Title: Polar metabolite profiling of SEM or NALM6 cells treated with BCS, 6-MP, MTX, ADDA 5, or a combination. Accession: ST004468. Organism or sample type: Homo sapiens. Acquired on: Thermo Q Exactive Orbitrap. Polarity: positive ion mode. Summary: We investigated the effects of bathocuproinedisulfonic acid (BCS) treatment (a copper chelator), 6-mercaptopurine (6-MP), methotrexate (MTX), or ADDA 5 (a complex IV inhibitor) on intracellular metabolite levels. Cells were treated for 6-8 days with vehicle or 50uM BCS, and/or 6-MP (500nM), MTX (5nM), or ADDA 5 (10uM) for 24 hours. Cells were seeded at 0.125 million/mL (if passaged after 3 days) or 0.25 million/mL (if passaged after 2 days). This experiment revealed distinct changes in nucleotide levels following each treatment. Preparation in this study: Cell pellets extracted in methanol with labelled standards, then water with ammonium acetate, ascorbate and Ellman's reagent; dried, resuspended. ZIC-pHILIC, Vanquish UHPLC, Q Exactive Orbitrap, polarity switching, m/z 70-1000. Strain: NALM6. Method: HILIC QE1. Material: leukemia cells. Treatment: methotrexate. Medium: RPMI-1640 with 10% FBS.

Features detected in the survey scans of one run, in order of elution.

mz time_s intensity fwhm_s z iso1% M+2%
233.113 379 2.2e5 58 - - -
200.055 379 2.2e5 43 - - -
227.054 379 2.1e5 24 - - -
157.097 379 2.0e5 64 - - -
371.071 379 1.9e5 29 - - -
279.070 379 1.9e5 13 - - -
294.115 379 1.8e5 71 - - -
87.055 379 1.7e5 42 - - -
194.092 379 1.7e5 48 - - -
318.118 379 1.6e5 30 - - -
334.112 379 1.6e5 22 - - -
144.096 379 1.5e5 14 - - -
143.034 379 1.4e5 13 - - -
225.071 379 1.4e5 21 - - -
209.044 379 1.3e5 16 - - -
76.039 380 5.5e5 16 - - -
85.076 380 5.5e5 8 - - -
285.057 380 4.8e5 21 - - -
101.034 380 2.5e5 13 - - -
246.060 380 1.8e5 66 - - -
119.081 380 1.6e5 58 - - -
144.982 382 3.3e5 30 - - -
103.086 382 1.7e5 37 - - -
208.081 382 1.5e5 13 - - -
244.129 382 1.4e5 26 - - -
138.091 382 8.9e4 11 - - -
155.092 383 4.6e5 159 - - -
251.095 383 3.9e5 56 - - -
236.076 383 3.0e5 19 - - -
148.096 383 2.1e5 18 - - -
232.129 383 1.7e5 14 - - -
380.090 383 9.6e4 16 - - -
259.092 385 1.0e6 34 1 18 -
124.050 385 5.6e5 21 - - -
126.093 385 4.9e5 128 - - -
82.052 385 4.3e5 19 - - -
525.146 385 3.5e5 14 - - -
312.114 385 3.5e5 87 - - -
455.072 385 3.1e5 16 - - -
122.071 385 2.8e5 58 - - -
206.102 385 2.6e5 37 - - -
789.617 385 2.5e5 51 - - -
762.591 385 1.9e5 58 - - -
246.097 385 1.9e5 22 - - -
193.090 385 1.8e5 30 - - -
223.071 385 1.7e5 32 - - -
413.064 385 1.6e5 16 - - -
101.066 385 1.5e5 13 - - -
293.105 385 1.5e5 19 - - -
196.108 385 1.5e5 48 - - -
170.044 385 1.5e5 19 - - -
188.055 385 1.4e5 13 - - -
118.065 385 1.4e5 21 - - -
185.044 385 1.2e5 22 - - -
537.190 385 1.1e5 16 - - -
346.124 385 9.5e4 21 - - -
202.071 387 1.1e6 90 - - -
184.060 387 6.7e5 42 - - -
153.066 387 5.8e5 24 - - -
519.259 387 1.9e5 63 - - -
461.206 387 1.7e5 71 - - -
732.551 387 1.7e5 51 - - -
406.097 387 1.6e5 35 - - -
810.597 387 1.5e5 37 - - -
339.082 387 1.3e5 24 - - -
251.987 387 1.2e5 16 - - -
721.505 388 4.7e5 32 - - -
239.148 388 1.8e5 59 - - -
146.980 388 1.4e5 34 - - -
444.124 388 1.1e5 11 - - -
292.102 390 9.2e5 40 - - -
292.113 390 8.8e5 13 - - -
236.014 390 5.2e5 29 - - -
788.614 390 5.1e5 34 - - -
190.090 390 3.5e5 18 - - -
313.102 390 3.3e5 67 - - -
281.139 390 3.3e5 38 - - -
397.069 390 2.6e5 35 - - -
376.134 390 2.5e5 59 - - -
787.602 390 2.5e5 63 - - -
385.127 390 2.1e5 11 - - -
344.058 390 1.9e5 27 - - -
124.103 390 1.7e5 11 - - -
282.132 390 1.6e5 59 - - -
240.050 390 1.5e5 82 - - -
335.108 390 1.4e5 16 - - -
223.100 390 1.3e5 22 - - -
364.123 390 1.1e5 14 - - -
234.097 391 1.1e6 40 1 9 -
351.043 391 1.0e6 14 1 14 -
230.027 391 8.3e5 71 - - -
150.076 391 4.2e5 27 - - -
346.087 391 2.7e5 16 - - -
410.373 391 1.5e5 48 - - -
445.977 391 1.4e5 45 - - -
251.185 391 1.3e5 61 - - -
203.074 391 1.3e5 16 - - -
286.055 391 1.3e5 37 - - -
147.091 391 1.2e5 24 - - -
200.183 391 9.6e4 11 - - -
201.050 393 4.8e5 22 - - -
722.508 393 2.5e5 35 - - -
117.066 393 2.1e5 43 - - -
247.128 393 1.8e5 14 - - -
522.250 393 1.3e5 45 - - -
178.159 393 1.0e5 8 - - -
97.039 393 8.9e4 8 - - -
190.034 395 3.6e5 48 - - -
154.043 395 2.1e5 18 - - -
186.039 395 1.4e5 13 - - -
124.094 396 5.6e5 50 - - -
144.065 396 5.2e5 53 - - -
318.079 396 3.0e5 14 - - -
124.103 396 2.2e5 26 - - -
379.086 396 1.7e5 21 - - -
344.097 396 1.2e5 79 - - -
718.573 396 9.5e4 19 - - -
572.117 396 9.2e4 14 - - -
149.026 398 4.7e5 14 - - -
354.227 398 1.3e5 27 - - -
758.567 398 1.1e5 18 - - -
435.219 399 4.1e5 61 1 28 -
256.044 399 3.9e5 30 - - -
810.131 399 3.2e5 16 - - -
156.076 399 3.0e5 8 - - -
417.113 399 2.8e5 19 - - -
358.367 399 2.7e5 69 - - -
171.040 399 2.6e5 61 - - -
396.198 399 2.4e5 64 - - -
126.066 399 2.3e5 85 - - -
304.113 399 1.9e5 72 - - -
352.320 399 1.7e5 27 - - -
100.082 399 1.5e5 48 - - -
503.229 399 1.5e5 48 - - -
350.156 399 1.4e5 64 - - -
428.384 399 1.4e5 35 - - -
107.060 399 1.3e5 8 - - -
174.127 399 1.3e5 30 - - -
283.078 399 1.3e5 56 - - -
135.080 399 1.3e5 16 - - -
185.044 399 1.2e5 22 - - -
308.097 399 1.1e5 79 - - -
264.107 399 1.1e5 37 - - -
118.065 399 9.3e4 11 - - -
243.097 401 5.4e5 27 - - -
260.076 401 4.5e5 53 - - -
386.162 401 2.6e5 43 - - -
291.118 401 2.3e5 53 - - -
370.167 401 2.2e5 69 - - -
199.107 401 2.0e5 26 - - -
216.050 401 1.7e5 35 - - -
301.102 401 1.5e5 50 - - -
412.389 401 1.3e5 55 - - -
170.044 401 1.2e5 11 - - -
234.148 401 1.1e5 19 - - -
502.243 401 9.7e4 18 - - -
330.336 401 9.2e4 14 - - -
198.148 401 8.4e4 14 - - -
252.107 403 3.6e5 71 - - -
364.097 403 2.9e5 18 - - -
318.092 403 1.5e5 18 - - -
73.076 403 1.5e5 11 - - -
438.059 403 1.4e5 11 - - -
439.223 403 1.1e5 11 - - -
225.048 404 6.6e5 19 - - -
121.039 404 5.4e5 21 - - -
332.061 404 2.4e5 38 - - -
149.034 404 2.0e5 22 - - -
154.061 404 1.3e5 71 - - -
314.097 404 8.8e4 8 - - -
178.071 406 7.2e5 27 - - -
89.034 406 3.1e5 21 - - -
407.020 406 1.7e5 34 - - -
204.063 406 1.5e5 18 - - -
138.091 406 9.2e4 14 - - -
182.092 406 9.2e4 27 - - -
171.112 407 5.3e5 117 - - -
104.070 407 4.4e5 53 - - -
159.076 407 3.8e5 24 - - -
88.112 407 3.5e5 29 - - -
163.071 407 1.9e5 24 - - -
267.083 407 1.4e5 66 - - -
139.086 407 1.3e5 24 - - -
124.039 407 1.2e5 26 - - -
203.058 407 1.1e5 11 - - -
124.095 409 5.4e5 42 - - -
266.086 409 5.3e5 84 - - -
403.117 409 1.3e5 40 - - -
110.071 409 1.0e5 29 - - -
140.081 411 8.4e5 19 - - -
319.004 411 5.3e5 14 - - -
193.053 411 4.9e5 24 - - -
230.065 411 4.7e5 112 - - -
139.073 411 4.2e5 10 - - -
228.086 411 3.7e5 13 - - -
269.039 411 3.3e5 18 - - -
349.087 411 2.5e5 55 - - -
342.048 411 2.3e5 16 - - -
295.113 411 2.3e5 66 - - -
370.043 411 2.1e5 11 - - -
